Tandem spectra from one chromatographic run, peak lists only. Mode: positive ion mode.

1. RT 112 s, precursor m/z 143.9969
peaks = {84.9598: 100, 97.0075: 3, 102.9703: 16, 120.0237: 16, 120.9653: 3, 120.9807: 2, 121.9665: 11, 122.0192: 31}

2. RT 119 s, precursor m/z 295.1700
peaks = {111.9695: 6, 172.0870: 6, 213.1141: 18, 237.1130: 8, 254.1412: 42, 255.9559: 5, 278.1396: 9, 295.1657: 100}

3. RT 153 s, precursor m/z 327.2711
peaks = {67.0544: 2, 69.0700: 3, 77.0054: 21, 95.0159: 100, 95.0857: 2, 109.1008: 2, 118.0312: 2, 327.2725: 26}

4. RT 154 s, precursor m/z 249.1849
peaks = {57.0704: 12, 59.0810: 5, 67.0546: 10, 81.0701: 8, 93.0700: 7, 95.0854: 10, 109.1010: 10, 193.1219: 67, 249.1817: 100}

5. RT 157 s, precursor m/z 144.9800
peaks = {62.9294: 20, 103.9555: 13, 121.9661: 100, 144.9821: 4}

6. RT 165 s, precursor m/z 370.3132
peaks = {73.0470: 14, 77.0054: 5, 91.0574: 35, 95.0160: 16, 107.0073: 2, 114.0915: 4, 118.0318: 20, 131.1191: 2, 136.0424: 100, 268.9771: 5, 285.0098: 22, 355.0701: 14, 370.3154: 21}

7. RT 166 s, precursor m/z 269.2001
peaks = {57.0704: 31, 71.0857: 45, 158.1543: 51, 269.2009: 100}

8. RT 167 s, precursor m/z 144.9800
peaks = {62.9295: 18, 103.9556: 12, 121.9661: 100, 144.9820: 4}

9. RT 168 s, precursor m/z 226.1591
peaks = {91.0544: 7, 226.1592: 100}

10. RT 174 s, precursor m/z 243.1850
peaks = {88.0767: 3, 96.0475: 4, 243.1855: 100}

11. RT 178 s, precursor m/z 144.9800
peaks = {62.9294: 19, 103.9555: 13, 121.9661: 100, 144.9821: 5}

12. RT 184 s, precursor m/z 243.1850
peaks = {62.9363: 3, 130.9385: 4, 225.2100: 4, 243.1858: 100}

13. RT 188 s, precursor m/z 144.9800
peaks = {62.9295: 18, 103.9555: 14, 121.9662: 100, 144.9820: 5}

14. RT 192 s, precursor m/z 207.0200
peaks = {115.9642: 100, 123.9049: 3, 133.9746: 34, 148.1122: 5, 165.9912: 7, 184.0015: 5}

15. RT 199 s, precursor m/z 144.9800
peaks = {62.9295: 19, 103.9556: 14, 121.9662: 100}

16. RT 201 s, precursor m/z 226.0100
peaks = {51.9081: 100}

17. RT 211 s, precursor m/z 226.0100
peaks = {66.9026: 100, 80.9411: 97}

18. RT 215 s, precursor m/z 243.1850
peaks = {151.9858: 6, 153.8130: 6, 243.1853: 100}

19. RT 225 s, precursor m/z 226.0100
peaks = {73.9922: 100}

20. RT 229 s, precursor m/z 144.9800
peaks = {62.9294: 22, 103.9557: 12, 120.9651: 4, 121.9661: 100}

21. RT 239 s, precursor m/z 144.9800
peaks = {62.9294: 16, 103.9556: 13, 120.9648: 6, 121.9661: 100, 144.9826: 5}

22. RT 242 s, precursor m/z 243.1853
peaks = {53.9701: 5, 92.8671: 7, 96.9985: 6, 172.0050: 8, 183.9831: 8, 187.1041: 6, 243.1854: 100}

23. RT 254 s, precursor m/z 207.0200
peaks = {115.9641: 100, 116.9721: 6, 133.9747: 31, 156.9907: 3, 165.9911: 7, 184.0016: 13}

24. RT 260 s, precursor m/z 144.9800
peaks = {62.9294: 16, 103.9554: 11, 120.9652: 7, 121.9661: 100, 122.9638: 3, 144.9825: 4}

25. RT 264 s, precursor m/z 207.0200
peaks = {115.9640: 100, 116.9715: 5, 133.9745: 26, 156.9909: 2, 165.9912: 9, 184.0007: 12}

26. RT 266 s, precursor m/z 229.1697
peaks = {50.1795: 2, 56.4418: 2, 57.3330: 2, 64.8608: 2, 87.3582: 2, 200.1300: 2, 211.3473: 3, 229.1699: 100}

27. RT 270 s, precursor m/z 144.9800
peaks = {62.9294: 17, 103.9555: 14, 120.9650: 5, 121.9661: 100}

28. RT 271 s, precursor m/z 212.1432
peaks = {80.9227: 23, 88.0986: 23, 88.9368: 26, 149.9415: 100, 185.7993: 25, 195.1466: 24}

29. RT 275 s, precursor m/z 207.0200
peaks = {115.9640: 100, 116.9720: 5, 133.9746: 27, 156.9905: 4, 165.9909: 7, 184.0019: 10}

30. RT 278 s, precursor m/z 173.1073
peaks = {59.0496: 2, 59.9709: 2, 74.9749: 3, 87.0192: 3, 107.9140: 2, 118.9673: 11, 141.9828: 3, 173.1069: 100}

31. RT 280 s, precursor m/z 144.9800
peaks = {62.9295: 16, 103.9556: 12, 120.9646: 6, 121.9661: 100}

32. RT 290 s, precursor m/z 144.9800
peaks = {62.9295: 21, 103.9555: 12, 120.9647: 7, 121.9662: 100, 144.9821: 3}

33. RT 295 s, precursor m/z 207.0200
peaks = {115.9641: 100, 116.9719: 5, 133.9746: 29, 156.9911: 2, 165.9910: 6, 184.0014: 11}

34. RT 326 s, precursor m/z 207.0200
peaks = {115.9640: 100, 116.9720: 5, 133.9745: 30, 165.9907: 7, 184.0016: 11}

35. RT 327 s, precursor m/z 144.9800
peaks = {62.9295: 20, 103.9558: 11, 120.9648: 9, 121.9661: 100, 122.9639: 2, 144.9815: 5}

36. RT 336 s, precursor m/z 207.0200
peaks = {115.9641: 100, 116.9718: 5, 133.9746: 27, 156.9907: 4, 165.9905: 6, 184.0016: 10}

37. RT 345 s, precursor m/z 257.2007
peaks = {58.0655: 5, 159.0725: 4, 226.0034: 3, 257.1987: 100}

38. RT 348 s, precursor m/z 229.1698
peaks = {53.0571: 1, 89.0789: 1, 115.8557: 1, 148.0870: 13, 185.1072: 1, 200.1301: 2, 211.1260: 4, 229.1697: 100}

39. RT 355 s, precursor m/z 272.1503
peaks = {84.0441: 5, 107.0602: 3, 124.0871: 27, 148.0869: 42, 149.0708: 6, 189.1137: 13, 190.0984: 5, 213.1138: 14, 218.8674: 6, 230.1407: 28, 231.1229: 30, 248.8768: 5, 254.1391: 6, 272.1483: 100}

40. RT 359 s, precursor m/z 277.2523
peaks = {59.0816: 2, 82.1119: 2, 82.9594: 2, 83.0601: 2, 90.9767: 9, 198.8544: 9, 226.8490: 2, 244.8597: 10, 254.2131: 2, 254.8448: 12, 272.8552: 9, 277.2522: 100}

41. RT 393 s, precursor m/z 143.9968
peaks = {56.9654: 3, 62.9294: 7, 79.0180: 5, 84.9598: 100, 88.0235: 4, 97.0076: 7, 102.9702: 18, 103.9555: 8, 120.0235: 16, 120.9650: 8, 120.9806: 6, 121.9661: 47, 122.0192: 45}

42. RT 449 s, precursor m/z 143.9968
peaks = {56.9652: 4, 84.9598: 100, 97.0076: 4, 102.9702: 19, 120.0234: 15, 120.9809: 7, 121.9662: 3, 122.0191: 19}

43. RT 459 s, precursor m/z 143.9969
peaks = {84.9598: 100, 97.0076: 4, 102.9482: 3, 102.9702: 15, 120.0238: 11, 120.9809: 5, 121.9658: 3, 122.0192: 16, 126.9553: 3}

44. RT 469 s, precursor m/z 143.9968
peaks = {84.9598: 100, 97.0075: 4, 102.9481: 3, 102.9702: 17, 120.0237: 9, 120.9809: 4, 121.9664: 2, 122.0191: 19, 126.9551: 4}

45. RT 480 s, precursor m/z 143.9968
peaks = {84.9598: 100, 97.0077: 4, 102.9479: 3, 102.9703: 18, 120.0236: 14, 120.9808: 4, 121.9661: 4, 122.0192: 14}

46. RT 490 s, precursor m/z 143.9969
peaks = {84.9598: 100, 97.0076: 4, 102.9702: 16, 120.0235: 10, 120.9808: 5, 121.9662: 3, 122.0192: 16}

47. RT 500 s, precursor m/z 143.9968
peaks = {84.9598: 100, 97.0077: 2, 102.9701: 20, 120.0236: 10, 120.9809: 5, 122.0194: 14}

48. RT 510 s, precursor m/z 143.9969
peaks = {84.9598: 100, 97.0077: 5, 102.9704: 18, 120.0235: 17, 120.9807: 7, 121.9658: 3, 122.0191: 15}

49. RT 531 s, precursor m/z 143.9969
peaks = {84.9598: 100, 97.0075: 4, 102.9703: 21, 120.0237: 13, 120.9806: 8, 121.9662: 3, 122.0193: 13}

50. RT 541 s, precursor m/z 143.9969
peaks = {84.9598: 100, 97.0079: 5, 102.9703: 20, 120.0235: 15, 120.9813: 5, 121.9665: 3, 122.0192: 14}

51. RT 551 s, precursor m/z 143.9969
peaks = {84.9599: 100, 97.0080: 4, 102.9703: 18, 120.0237: 15, 120.9810: 7, 121.9663: 4, 122.0193: 18}

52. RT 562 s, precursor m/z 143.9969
peaks = {84.9599: 100, 97.0077: 3, 102.9702: 18, 120.0236: 15, 120.9806: 6, 121.9662: 4, 122.0192: 17}

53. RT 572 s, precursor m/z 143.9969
peaks = {84.9598: 100, 97.0079: 2, 102.9703: 20, 120.0237: 14, 120.9810: 7, 121.9664: 2, 122.0193: 18}

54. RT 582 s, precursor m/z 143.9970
peaks = {84.9599: 100, 97.0076: 3, 102.9703: 18, 120.0235: 10, 120.9808: 5, 121.9664: 5, 122.0193: 16, 126.9556: 4}

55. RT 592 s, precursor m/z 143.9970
peaks = {84.9599: 100, 97.0077: 7, 102.9702: 15, 120.0236: 16, 120.9649: 2, 120.9809: 5, 121.9662: 8, 122.0194: 26}

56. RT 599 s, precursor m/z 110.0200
peaks = {55.0548: 2, 67.0547: 4, 69.0452: 2, 69.9343: 2, 72.9375: 5, 77.9991: 3, 81.0704: 3, 87.0042: 100, 96.0095: 11, 101.0744: 2}

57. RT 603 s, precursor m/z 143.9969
peaks = {62.9294: 3, 79.0181: 13, 84.9598: 100, 88.0233: 8, 97.0077: 4, 102.9702: 19, 103.9557: 2, 116.0024: 2, 120.0235: 25, 120.9648: 4, 120.9811: 9, 121.9662: 36, 122.0192: 47, 134.0122: 2}

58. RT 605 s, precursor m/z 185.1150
peaks = {51.9395: 5, 84.9600: 88, 102.9701: 14, 120.9646: 11, 134.0119: 7, 143.9816: 7, 143.9972: 26, 162.0073: 9, 185.1153: 100}

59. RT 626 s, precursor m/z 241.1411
peaks = {52.9451: 4, 134.9379: 4, 135.1792: 5, 241.1414: 100}

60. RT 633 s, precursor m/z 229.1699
peaks = {135.1354: 2, 229.1700: 100}

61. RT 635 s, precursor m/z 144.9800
peaks = {62.9294: 19, 103.9555: 13, 121.9661: 100, 144.9820: 4}

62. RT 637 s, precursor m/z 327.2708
peaks = {57.0706: 3, 67.0544: 3, 69.0702: 3, 74.9494: 3, 77.0056: 23, 83.0856: 3, 95.0159: 100, 242.7672: 2, 294.1729: 3, 310.3092: 23, 327.2746: 24}

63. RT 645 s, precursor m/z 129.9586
peaks = {72.9375: 13, 77.9991: 9, 84.0807: 3, 86.0063: 5, 87.0041: 100, 88.0757: 15, 88.9321: 6, 90.9477: 6, 96.0094: 13, 101.9787: 4, 106.9423: 5, 113.9638: 39, 118.9430: 3, 124.9528: 3}

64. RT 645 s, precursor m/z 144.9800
peaks = {62.9294: 20, 103.9556: 12, 121.9661: 100, 144.9820: 4}

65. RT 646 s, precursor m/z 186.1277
peaks = {88.0216: 11, 121.9662: 4, 122.9643: 3, 136.8699: 2, 186.1277: 100}

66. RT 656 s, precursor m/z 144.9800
peaks = {62.9294: 18, 103.9555: 12, 121.9661: 100, 144.9822: 4}

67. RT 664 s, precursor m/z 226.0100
peaks = {81.0698: 79, 130.9575: 93, 143.8402: 100}

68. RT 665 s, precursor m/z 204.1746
peaks = {72.9373: 6, 73.0583: 3, 113.9635: 77, 131.1250: 3, 131.9741: 18, 147.0451: 4, 199.1514: 4, 204.1744: 100}

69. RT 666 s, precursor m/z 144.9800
peaks = {62.9295: 17, 103.9556: 13, 120.9650: 2, 121.9661: 100, 144.9821: 5}

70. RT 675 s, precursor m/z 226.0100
peaks = {91.0533: 100, 130.8447: 100, 198.7697: 99}

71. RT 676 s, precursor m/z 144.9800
peaks = {62.9294: 18, 103.9555: 12, 121.9661: 100, 144.9820: 4}

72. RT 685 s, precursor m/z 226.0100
peaks = {91.0543: 100}

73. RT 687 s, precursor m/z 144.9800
peaks = {62.9294: 20, 103.9555: 15, 121.9661: 100, 144.9824: 3}

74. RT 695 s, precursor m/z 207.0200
peaks = {67.0474: 2, 84.9469: 2, 109.9370: 2, 115.9641: 100, 133.9745: 27, 165.9911: 3, 184.0018: 10}

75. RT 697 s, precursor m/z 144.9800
peaks = {62.9295: 17, 103.9556: 12, 120.9648: 4, 121.9661: 100}

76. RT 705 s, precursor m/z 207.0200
peaks = {115.9641: 100, 133.9745: 26, 148.1122: 3, 156.9906: 4, 165.9904: 6, 184.0014: 11}

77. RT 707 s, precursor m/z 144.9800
peaks = {62.9294: 17, 103.9556: 18, 120.9650: 4, 121.9661: 100, 144.9819: 3}

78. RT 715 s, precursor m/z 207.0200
peaks = {115.9641: 100, 116.9724: 3, 133.9746: 30, 165.9908: 10, 184.0009: 11}

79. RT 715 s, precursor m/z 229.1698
peaks = {58.0883: 2, 99.1349: 3, 156.8937: 3, 179.0950: 3, 229.1697: 100}

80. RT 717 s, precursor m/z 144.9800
peaks = {62.9294: 17, 103.9557: 11, 121.9662: 100}

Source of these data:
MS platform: Q Exactive
Study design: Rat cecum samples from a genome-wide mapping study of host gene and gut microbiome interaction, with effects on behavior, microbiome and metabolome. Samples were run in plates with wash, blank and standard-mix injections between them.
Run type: blank
Method: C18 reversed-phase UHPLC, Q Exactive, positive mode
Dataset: SEED - Rat Cecum
